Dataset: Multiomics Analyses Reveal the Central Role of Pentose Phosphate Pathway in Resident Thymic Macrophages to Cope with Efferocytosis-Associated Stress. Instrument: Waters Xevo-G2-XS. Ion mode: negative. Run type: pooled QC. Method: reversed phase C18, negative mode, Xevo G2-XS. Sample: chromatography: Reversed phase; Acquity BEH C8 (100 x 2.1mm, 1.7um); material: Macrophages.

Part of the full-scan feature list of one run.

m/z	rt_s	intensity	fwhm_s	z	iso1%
180.840	22	1.7e3	18	-	-
162.960	29	1.5e3	12	-	-
191.020	40	4.8e4	5	-	-
386.033	44	1.3e4	5	-	-
291.083	45	2.0e5	3	-	-
824.724	52	1.4e5	5	-	-
930.688	52	1.2e5	5	-	-
400.867	53	4.7e5	7	-	-
334.896	53	2.3e5	7	-	-
612.797	53	2.0e5	5	-	-
162.960	53	2.0e5	7	-	-
228.932	53	1.6e5	7	-	-
268.924	53	1.4e5	7	-	-
440.859	53	1.4e5	6	-	-
546.824	53	1.2e5	5	-	-
506.832	53	8.4e4	5	-	-
367.882	53	5.1e4	5	-	-
480.853	53	4.4e4	6	-	-
194.952	60	2.1e3	30	-	-
180.840	62	1.8e3	58	-	-
96.978	62	1.5e3	24	-	-
137.036	69	2.5e4	4	-	-
232.935	86	2.3e3	68	-	-
267.073	87	1.6e4	4	-	-
135.031	87	1.1e4	4	-	-
195.906	90	3.4e3	61	-	-
194.906	92	2.7e4	49	-	-
177.903	92	2.9e3	57	-	-
250.947	92	2.5e3	35	-	-
196.904	92	2.0e3	43	-	-
99.926	93	1.7e3	45	-	-
154.959	98	6.5e3	139	-	-
172.961	98	6.4e3	60	-	-
254.919	100	1.7e3	35	-	-
272.883	103	1.6e3	44	-	-
259.120	125	4.0e3	4	-	-
277.129	127	4.2e3	4	-	-
177.903	140	2.8e3	51	-	-
180.840	141	2.3e3	18	-	-
232.936	141	2.0e3	15	-	-
194.906	147	2.6e4	60	-	-
195.906	148	3.3e3	55	-	-
135.971	158	2.8e3	8	-	-
180.839	159	2.4e3	8	-	-
116.929	162	1.5e4	71	-	-
171.138	171	2.7e3	8	-	-
99.926	171	1.9e3	12	-	-
176.843	172	3.6e3	60	-	-
149.995	173	2.3e3	13	-	-
180.840	175	2.6e3	13	-	-
171.139	182	1.2e5	5	-	-
96.977	188	2.2e3	9	-	-
180.840	189	2.8e3	12	-	-
178.842	191	6.7e3	103	-	-
176.843	191	3.7e3	14	-	-
95.980	191	2.7e3	12	-	-
185.154	192	2.4e4	4	-	-
271.227	192	4.7e3	5	-	-
146.966	195	5.9e3	14	-	-
149.994	195	2.5e3	10	-	-
449.149	198	8.6e5	2	-	-
94.981	199	9.1e4	95	-	-
199.170	202	3.1e5	4	-	-
390.239	205	9.8e4	3	1	17
225.186	211	4.0e4	4	-	-
176.844	211	4.1e3	20	-	-
213.186	212	3.9e4	5	-	-
297.243	213	8.1e3	8	-	-
227.202	222	1.4e6	3	1	12
256.236	226	6.3e3	5	-	-
146.966	227	1.0e4	27	-	-
297.153	229	2.9e5	7	1	12
265.148	231	1.7e6	4	-	-
253.217	232	5.1e5	5	1	11
241.217	234	6.5e5	3	1	13
279.233	238	2.0e5	4	-	-
281.247	238	1.3e4	4	-	-
135.971	238	9.4e3	10	-	-
311.168	239	1.3e6	7	1	13
256.237	244	5.0e6	5	1	12
255.360	244	1.5e6	3	-	-
325.183	252	2.1e6	8	1	15
281.248	253	9.8e5	5	-	-
269.249	258	2.5e6	4	1	17
339.199	258	8.1e5	5	-	-
265.147	266	1.2e4	4	-	-
146.966	268	1.2e4	4	-	-
283.398	271	1.2e6	4	-	-
284.269	272	4.8e6	5	1	15
295.263	279	7.7e4	5	-	-
146.966	281	1.2e4	13	-	-
436.283	283	3.2e5	3	-	-
297.280	289	3.1e5	7	1	14
256.236	291	1.3e4	22	-	-
331.267	295	9.3e5	33	1	19
205.160	297	2.2e4	5	-	-
834.527	297	2.0e4	14	-	-
339.327	297	1.8e4	6	-	-
94.981	301	9.0e4	34	-	-
377.272	301	3.4e4	16	-	-
480.310	304	9.1e5	3	-	-
205.160	307	3.2e6	3	-	-
311.295	307	4.6e5	4	-	-
616.471	307	5.8e4	6	-	-
834.527	311	7.6e4	8	-	-
819.517	314	2.4e6	3	-	-
821.531	315	9.8e5	4	-	-
883.531	316	1.2e6	3	-	-
885.548	322	6.2e6	5	1	58
747.516	324	1.1e6	3	-	-
788.521	324	4.9e5	4	-	-
888.562	325	1.1e5	6	-	-
764.552	329	2.3e5	14	1	35
796.553	330	3.7e4	16	-	-
766.544	333	8.0e4	6	-	-
795.549	336	1.0e5	21	-	-
843.549	336	3.6e4	17	1	44
871.580	338	1.7e4	12	-	-
585.353	342	1.8e4	8	-	-
149.995	346	5.6e4	41	-	-
146.966	350	8.5e3	12	-	-
158.912	350	6.4e3	5	-	-
297.152	350	6.3e3	10	-	-
265.147	355	1.7e5	56	1	9
135.971	355	1.2e5	43	-	-
572.482	355	6.4e4	4	-	-
293.178	355	3.3e4	30	-	-
178.842	355	2.4e4	25	-	-
118.925	355	1.9e4	32	-	-
734.535	355	1.7e4	5	-	-
176.844	355	1.4e4	21	-	-
116.929	355	1.2e4	26	-	-
325.184	357	5.3e4	36	-	-
311.168	357	4.2e4	35	-	-
339.199	357	3.3e4	33	-	-
919.328	360	1.6e5	4	-	-
795.598	366	1.0e4	5	-	-
821.497	368	4.5e4	8	1	47
134.895	370	1.7e4	22	-	-
180.840	370	8.8e3	9	-	-
331.267	376	6.5e5	3	-	-
146.966	381	1.9e4	23	-	-
241.217	383	6.4e3	5	-	-
194.906	384	3.4e3	5	-	-
118.925	385	2.4e3	19	-	-
172.961	391	5.6e3	11	-	-
118.009	400	3.8e3	26	-	-
180.840	400	3.2e3	42	-	-
95.980	410	2.6e3	62	-	-
96.978	410	2.5e3	64	-	-
194.952	411	3.5e3	72	-	-
254.919	413	3.4e3	66	-	-
99.926	430	2.5e3	50	-	-
180.839	432	1.7e3	16	-	-
196.904	452	2.6e3	59	-	-
180.839	465	1.3e3	5	-	-
146.966	470	1.8e3	16	-	-
194.952	474	1.9e3	60	-	-
180.840	487	1.4e3	12	-	-
180.840	509	1.5e3	25	-	-
162.960	522	1.5e3	30	-	-
99.926	529	1.7e3	66	-	-
